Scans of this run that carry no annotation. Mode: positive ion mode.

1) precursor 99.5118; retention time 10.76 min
[97.0068,100],[92.9487,14],[91.9870,21],[88.9987,23],[88.0038,62],[83.9965,30],[79.9948,26],[78.9997,59]

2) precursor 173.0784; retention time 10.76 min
[173.0769,100],[171.0756,7],[155.9774,4],[154.9658,8],[153.9550,6],[151.9382,16],[132.0703,7],[130.0634,6],[128.1004,7]

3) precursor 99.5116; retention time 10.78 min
[97.0087,100],[94.9449,7],[89.0017,9],[88.0038,31],[83.9891,9],[78.9952,16],[74.9367,12]

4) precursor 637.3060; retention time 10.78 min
[637.3049,100],[583.2403,3],[582.2462,12],[581.2413,42],[526.1837,3],[525.1800,9],[469.1083,4],[449.1507,2],[393.0800,12],[337.0219,20],[239.0479,4],[227.0551,2],[163.0153,3],[147.1172,5]

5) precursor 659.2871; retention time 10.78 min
[659.2864,100],[639.3097,12],[636.8004,3],[593.2975,3],[583.2614,6],[534.2035,3],[519.2740,3],[492.6011,3],[480.3764,3],[461.1158,3],[423.3315,3],[367.2201,3],[242.7884,3],[149.8624,3]

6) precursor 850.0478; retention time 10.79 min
[850.0474,62],[808.9981,33],[808.8448,6],[808.0035,100],[675.9771,14],[672.4505,6],[583.9671,5],[563.9653,6],[543.9573,9],[464.3775,5],[327.0101,5],[268.8841,5],[247.9319,8],[209.1184,7]

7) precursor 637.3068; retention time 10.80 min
[637.3033,100],[635.4561,6],[582.2510,17],[581.2394,49],[581.1820,11],[526.1791,7],[525.1809,26],[498.8756,7],[404.8908,8],[393.0822,15],[337.0227,15],[239.0465,18],[147.1106,7],[124.9958,6]

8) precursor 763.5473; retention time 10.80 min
[761.5903,19],[760.5828,16],[593.5490,6],[592.5387,40],[591.5333,100],[590.5224,6],[589.5168,15],[578.5228,4],[577.5159,10],[353.3027,7],[335.8903,3],[279.2677,6],[184.0735,45],[165.1615,4]

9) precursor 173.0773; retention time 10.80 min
[173.0790,100],[167.9730,16],[155.9717,6],[133.9270,32],[131.0813,5],[131.0279,6],[130.0578,29],[103.0481,12]

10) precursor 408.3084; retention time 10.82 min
[406.2966,40],[362.3020,18],[336.2280,14],[322.0646,14],[266.1682,44],[250.1772,79],[222.1779,37],[221.1716,100],[207.0515,13],[192.1342,15],[178.1174,22],[164.0972,15],[123.1171,14],[123.0648,14]

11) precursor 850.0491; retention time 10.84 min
[850.0444,25],[809.0087,14],[808.0004,100],[675.9791,11],[655.9833,5],[563.9728,6],[543.9601,6],[519.2671,5],[455.3112,6],[451.9509,4],[347.9939,4],[245.9365,4],[188.1025,4],[184.0710,5]

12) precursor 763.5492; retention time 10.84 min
[761.5629,10],[760.5851,20],[622.4908,4],[621.5056,4],[593.5330,10],[592.5345,37],[591.5336,100],[589.5246,19],[577.5248,7],[354.3112,5],[353.3105,5],[313.2643,5],[299.1537,5],[184.0727,43]

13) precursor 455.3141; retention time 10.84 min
[455.3147,100],[453.3409,7],[414.1830,8],[401.2505,6],[395.1275,7],[385.1740,7],[323.1488,5],[282.9654,5],[281.2587,7],[207.0906,6],[200.0125,9],[137.0094,5],[118.0662,7],[95.0841,6]

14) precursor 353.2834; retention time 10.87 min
[353.2838,100],[351.2266,13],[349.1758,5],[331.1834,11],[313.1468,6],[295.1957,6],[230.1507,7],[221.1180,7],[205.0743,5],[189.0035,6],[168.1836,9],[132.9906,7],[117.0732,5],[113.0793,6]

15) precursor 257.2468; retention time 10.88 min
[257.2476,100],[241.0909,8],[233.0386,5],[215.2064,8],[198.9622,5],[174.1062,7],[152.1675,11],[131.1036,7],[121.0982,7],[111.0773,8],[109.1023,13],[85.1026,19],[83.0863,9],[79.0540,9]

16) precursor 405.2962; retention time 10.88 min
[405.2963,100],[403.2267,9],[397.7385,9],[395.6903,18],[374.0337,9],[364.1897,13],[341.9092,10],[282.1552,9],[266.1686,10],[247.2023,9],[221.1648,9],[185.0083,9],[184.0741,9],[135.0806,9]

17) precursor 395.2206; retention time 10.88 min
[393.2962,100],[373.2116,8],[372.2027,12],[367.1989,6],[353.2809,15],[350.1892,7],[349.1888,8],[331.1728,17],[313.1626,9],[187.0287,6],[184.9821,6],[177.0037,7],[174.9886,6],[173.0073,6]

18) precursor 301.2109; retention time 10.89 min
[301.2098,100],[297.7560,11],[291.1212,9],[272.8199,8],[265.2248,7],[265.1693,7],[259.0452,9],[258.2409,9],[258.1081,8],[240.1707,7],[113.0598,8],[100.0984,7],[96.0879,8],[95.0857,11]

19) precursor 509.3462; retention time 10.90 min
[509.3446,100],[507.3693,3],[507.3210,5],[472.1609,3],[403.7456,3],[358.7554,3],[344.9910,3],[320.0545,3],[253.1122,3],[226.9411,3],[198.0527,3],[197.0819,6],[139.1107,3],[115.9619,3]

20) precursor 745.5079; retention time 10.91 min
[745.5067,100],[743.4823,5],[742.5468,8],[742.4683,2],[605.5571,5],[602.5063,2],[600.5091,2],[578.5112,3],[577.5158,11],[575.5044,2],[310.2875,2],[194.9998,6],[184.0719,15],[184.0452,2]

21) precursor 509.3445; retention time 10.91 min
[509.3449,100],[470.3126,11],[462.3339,11],[446.2655,11],[439.6754,10],[347.0847,10],[337.2035,12],[269.9979,12],[225.0646,11],[197.0765,11],[184.8905,12],[140.0667,12],[133.0724,11],[80.0216,13]

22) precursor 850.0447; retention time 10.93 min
[850.0485,22],[846.4796,5],[808.9945,10],[808.0025,100],[807.8962,4],[694.0049,4],[675.9712,8],[635.9681,4],[584.9452,5],[561.9677,4],[431.9472,4],[319.9417,5],[193.9967,4],[184.0726,8]

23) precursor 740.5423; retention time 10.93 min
[740.5392,100],[737.4816,9],[723.5204,11],[600.5081,30],[599.5042,84],[565.5115,21],[564.5011,12],[463.2478,10],[313.2741,12],[310.2831,15],[309.2834,79],[239.2435,10],[184.0707,11],[123.1135,13]

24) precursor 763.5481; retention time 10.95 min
[761.5943,10],[761.5114,9],[760.5876,15],[760.4890,4],[593.5439,9],[592.5401,30],[591.5366,100],[589.5191,14],[577.5298,7],[313.2770,5],[265.2567,4],[185.0719,6],[184.0724,59],[164.0083,4]

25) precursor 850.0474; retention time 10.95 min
[847.5451,8],[847.4778,6],[846.5485,8],[809.9697,7],[808.9984,11],[808.0049,100],[807.9086,7],[788.0898,7],[681.8211,6],[675.9739,13],[563.9652,11],[543.9552,6],[198.9740,8],[184.0798,8]

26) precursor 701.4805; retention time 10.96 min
[701.4805,100],[697.5302,3],[681.5085,3],[638.3293,2],[563.4996,3],[559.1338,3],[310.2832,4],[309.3027,2],[227.0930,2],[185.0797,3],[184.0744,31],[184.0341,2],[104.1058,2],[86.0939,2]

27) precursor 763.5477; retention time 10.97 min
[761.5897,12],[761.4995,7],[760.5797,13],[593.5418,12],[592.5384,34],[591.5333,100],[590.5370,6],[589.5176,8],[577.5175,7],[429.9480,3],[314.2794,3],[313.2741,4],[239.2374,4],[184.0718,44]

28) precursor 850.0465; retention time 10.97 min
[850.0478,31],[848.4771,7],[846.5461,5],[809.0063,19],[808.0015,100],[800.4922,5],[675.9813,9],[588.6604,5],[339.9435,6],[295.0222,5],[245.9325,7],[228.9112,6],[227.9291,5],[184.0730,11]

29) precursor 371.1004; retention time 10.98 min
[371.0954,16],[357.0687,29],[356.0711,15],[356.0239,16],[355.0678,100],[330.1375,11],[300.0747,10],[299.0634,15],[286.0084,18],[285.0114,53],[283.0327,19],[281.0573,15],[267.0046,13],[118.0383,10]

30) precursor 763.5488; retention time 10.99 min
[761.5897,8],[761.5438,3],[760.5846,15],[593.5383,6],[592.5419,39],[591.5345,100],[591.4268,4],[589.5195,12],[577.5253,12],[473.2486,3],[353.3053,4],[239.2366,4],[184.0735,41],[123.1160,3]

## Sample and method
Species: Mus musculus
Acquired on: maXis
Dataset: CalTech murine model autism study
